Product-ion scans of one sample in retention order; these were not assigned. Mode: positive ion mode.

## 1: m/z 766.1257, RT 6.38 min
[581.542,999] | [580.535,735] | [579.534,219]

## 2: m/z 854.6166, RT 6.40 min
[854.618,999] | [579.532,457] | [796.501,31] | [580.542,27] | [794.503,27] | [794.472,25] | [581.546,20] | [104.073,19]

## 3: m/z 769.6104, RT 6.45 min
[580.539,999] | [579.535,109] | [752.554,107]

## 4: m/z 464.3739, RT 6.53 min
[464.373,999] | [74.098,461] | [447.391,122] | [343.026,71] | [417.320,66] | [149.024,55] | [165.040,50] | [447.100,41] | [165.029,33]

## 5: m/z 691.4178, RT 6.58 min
[413.266,999] | [691.420,374] | [301.141,289]

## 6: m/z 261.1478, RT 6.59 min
[98.975,999] | [160.001,257] | [160.035,200] | [140.003,200] | [159.034,160] | [158.993,123] | [99.980,111] | [243.957,99] | [141.003,82] | [159.983,80] | [220.087,71] | [201.054,67] | [142.085,57] | [101.010,48] | [88.110,45]

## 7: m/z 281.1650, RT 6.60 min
[151.028,999] | [150.026,853] | [149.023,568] | [281.166,280] | [207.092,204] | [206.089,88] | [121.029,49] | [205.083,47]

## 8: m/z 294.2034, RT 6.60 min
[161.095,999] | [294.203,574] | [221.116,544] | [277.183,526] | [203.100,193] | [203.113,136] | [277.239,132] | [277.132,127] | [146.076,92] | [193.124,61] | [235.168,61] | [259.122,57] | [259.187,57] | [277.117,44] | [259.154,43] | [133.078,41] | [133.065,41] | [235.948,41]

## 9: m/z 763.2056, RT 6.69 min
[763.203,999] | [373.099,126] | [357.068,121] | [372.096,118] | [356.071,107] | [355.074,87] | [358.068,84] | [371.100,77] | [374.108,73] | [431.102,55] | [343.010,49] | [432.090,48] | [184.070,44] | [282.050,35] | [430.088,33] | [727.481,32] | [727.511,32] | [223.058,32] | [429.094,25] | [448.120,23] | [446.130,23] | [281.046,23] | [267.005,22] | [297.079,21] | [445.111,20] | [268.996,20] | [579.518,20] | [727.450,19] | [342.025,15] | [430.101,15] | [207.025,14] | [355.053,13] | [268.007,13] | [341.017,13] | [446.121,13] | [299.080,12]

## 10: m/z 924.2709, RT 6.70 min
[924.274,999] | [371.102,261] | [355.071,249] | [429.090,216] | [445.121,169] | [889.235,167] | [341.019,81] | [281.052,59] | [503.107,41] | [519.141,34] | [267.000,26] | [297.083,21] | [223.064,20] | [651.145,13] | [415.039,11] | [221.084,11]

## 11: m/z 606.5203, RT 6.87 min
[59.062,999] | [239.150,182] | [588.444,114] | [526.429,108]

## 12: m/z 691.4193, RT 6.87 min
[413.266,999] | [691.418,413] | [301.141,294]

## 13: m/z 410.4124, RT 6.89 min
[393.287,999] | [150.027,759] | [132.139,638] | [151.027,535] | [149.025,444] | [59.062,257] | [393.323,177] | [392.278,177] | [169.039,116] | [392.315,71] | [266.138,58] | [58.078,41]

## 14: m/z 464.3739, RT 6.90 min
[464.379,999] | [74.098,591] | [447.100,79] | [417.328,53] | [88.108,31] | [429.283,24]

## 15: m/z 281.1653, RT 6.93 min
[151.028,999] | [150.026,888] | [149.023,564] | [281.164,258] | [207.090,177] | [206.088,69] | [123.033,46]

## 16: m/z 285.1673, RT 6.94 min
[285.167,999] | [155.032,315] | [229.103,89] | [181.015,73] | [229.087,72] | [225.052,71] | [249.187,53] | [201.127,38] | [173.041,36] | [142.092,32] | [165.000,32] | [186.998,28] | [142.082,21] | [240.232,21] | [55.057,20] | [212.135,20]

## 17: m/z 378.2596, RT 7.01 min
[100.113,999] | [257.961,219] | [343.229,135] | [256.960,127] | [88.116,56] | [217.058,52] | [360.352,50] | [343.097,49] | [218.068,49] | [160.988,45] | [83.082,44]

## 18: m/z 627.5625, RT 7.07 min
[627.563,999] | [536.530,401] | [554.534,385] | [301.146,250] | [74.098,198] | [610.513,190] | [535.521,167] | [534.537,167] | [335.244,158] | [296.231,157] | [310.263,152] | [265.272,141] | [327.249,130] | [534.512,122] | [534.524,111] | [567.299,103] | [309.239,84] | [283.268,73] | [264.276,70] | [554.561,68] | [536.550,56] | [310.238,25] | [278.217,24] | [59.061,22] | [59.069,22]

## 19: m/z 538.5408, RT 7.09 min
[538.538,999] | [283.279,144] | [282.281,142] | [282.295,83] | [265.271,69] | [299.303,49] | [266.287,34] | [281.293,26] | [300.314,20] | [281.283,19] | [520.524,16] | [300.297,16] | [264.265,15] | [254.245,15] | [147.062,14] | [267.292,11] | [266.269,11] | [284.282,8]

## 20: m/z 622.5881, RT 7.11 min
[622.594,999] | [71.059,425] | [534.536,170]

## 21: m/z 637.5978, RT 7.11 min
[637.600,999] | [536.534,535] | [86.072,313] | [535.542,214] | [518.531,60] | [282.272,44]

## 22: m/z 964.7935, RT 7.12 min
[574.515,999] | [964.796,679] | [413.265,201]

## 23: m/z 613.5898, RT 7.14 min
[613.595,999] | [59.064,121] | [335.124,48] | [281.249,44] | [266.259,32] | [535.519,30] | [534.504,30] | [578.514,24] | [60.055,10]

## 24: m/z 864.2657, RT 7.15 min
[864.264,999] | [355.064,235] | [784.591,207] | [815.211,200] | [445.119,151] | [785.599,149] | [371.103,145] | [429.087,127] | [341.017,126] | [762.627,125] | [815.252,87] | [237.076,83] | [763.598,75] | [763.638,75] | [355.083,67] | [503.107,58] | [519.146,52] | [804.557,52] | [786.587,51] | [785.561,51] | [492.339,40] | [829.248,39] | [266.997,35] | [445.142,26] | [281.059,25] | [281.041,25] | [577.100,22] | [415.026,19] | [221.091,18] | [184.073,16] | [221.074,14]

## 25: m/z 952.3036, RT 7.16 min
[952.309,999] | [676.542,338] | [492.346,167] | [860.719,84] | [676.564,63] | [860.757,39] | [785.575,37] | [541.443,31] | [676.502,23] | [677.031,23]

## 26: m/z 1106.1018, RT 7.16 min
[535.526,999] | [534.525,578] | [536.528,553] | [553.543,399] | [554.540,214] | [552.536,169] | [264.265,89] | [830.067,74] | [265.270,65] | [552.515,58] | [1075.799,54] | [282.283,47] | [518.509,46]

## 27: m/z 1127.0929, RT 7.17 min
[574.517,999] | [575.520,945]

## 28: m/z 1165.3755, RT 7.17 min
[784.583,999] | [1165.380,924] | [785.583,100] | [725.510,89]

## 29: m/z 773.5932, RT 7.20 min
[762.596,999] | [773.589,215] | [184.072,95] | [725.508,77] | [601.517,52] | [579.536,47]

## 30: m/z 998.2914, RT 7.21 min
[998.291,999] | [371.101,160] | [355.070,135] | [429.087,121] | [445.117,111] | [963.255,101] | [503.109,63] | [341.017,43] | [281.049,42] | [519.142,21] | [266.997,15] | [223.064,12] | [415.043,10] | [297.082,10] | [579.526,8] | [221.083,7]

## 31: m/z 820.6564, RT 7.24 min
[762.602,999] | [820.653,244] | [184.073,108]

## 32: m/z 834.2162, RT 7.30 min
[834.222,999] | [371.101,251] | [355.070,220] | [445.120,140] | [429.089,96] | [774.484,88] | [341.017,66] | [281.051,57] | [223.062,28] | [580.533,26] | [297.083,25] | [266.998,25] | [731.440,25] | [447.101,16] | [207.031,10]

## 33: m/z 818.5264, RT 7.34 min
[758.500,999] | [818.527,529] | [715.460,148] | [445.198,52]

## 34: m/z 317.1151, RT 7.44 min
[317.116,999] | [256.971,179] | [98.973,40] | [257.245,34] | [128.956,30] | [257.269,20] | [256.993,20] | [300.264,15] | [58.067,10] | [298.936,7]

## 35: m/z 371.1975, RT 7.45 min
[268.976,999] | [59.063,505] | [259.188,353] | [166.950,295] | [371.198,264] | [129.053,210] | [101.062,174] | [88.111,94] | [111.047,91] | [268.263,90] | [241.172,85] | [147.060,66] | [354.341,52] | [354.368,52] | [353.327,51] | [83.050,50] | [71.086,46]

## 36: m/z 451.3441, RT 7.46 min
[451.346,999] | [59.061,174] | [181.046,76] | [400.791,68] | [391.175,42] | [60.065,40] | [139.038,27] | [392.283,25] | [173.077,22] | [391.281,17] | [60.056,10] | [102.127,9] | [88.115,8]

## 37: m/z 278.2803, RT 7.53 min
[149.023,999] | [205.087,262] | [158.011,176] | [98.976,66] | [121.028,43]

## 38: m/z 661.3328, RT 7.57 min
[661.331,999] | [644.548,910] | [301.141,545] | [643.219,341] | [596.390,219] | [301.122,78]

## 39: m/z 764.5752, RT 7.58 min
[764.572,999] | [579.534,186] | [102.129,170] | [663.454,93] | [607.392,26] | [551.329,13] | [495.265,10] | [184.074,9] | [762.142,8]

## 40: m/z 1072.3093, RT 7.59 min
[1072.309,999] | [355.070,176] | [371.102,170] | [1037.274,143] | [445.120,128] | [429.089,118] | [503.107,59] | [341.018,48] | [281.051,47] | [519.142,24] | [577.130,18] | [267.000,15] | [297.082,11] | [415.038,11] | [221.084,11] | [1021.240,10] | [223.063,9] | [799.193,8] | [815.216,8]

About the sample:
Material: lipid standards
Method: reversed-phase LC-MS QTOF positive mode
Run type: standard
Study: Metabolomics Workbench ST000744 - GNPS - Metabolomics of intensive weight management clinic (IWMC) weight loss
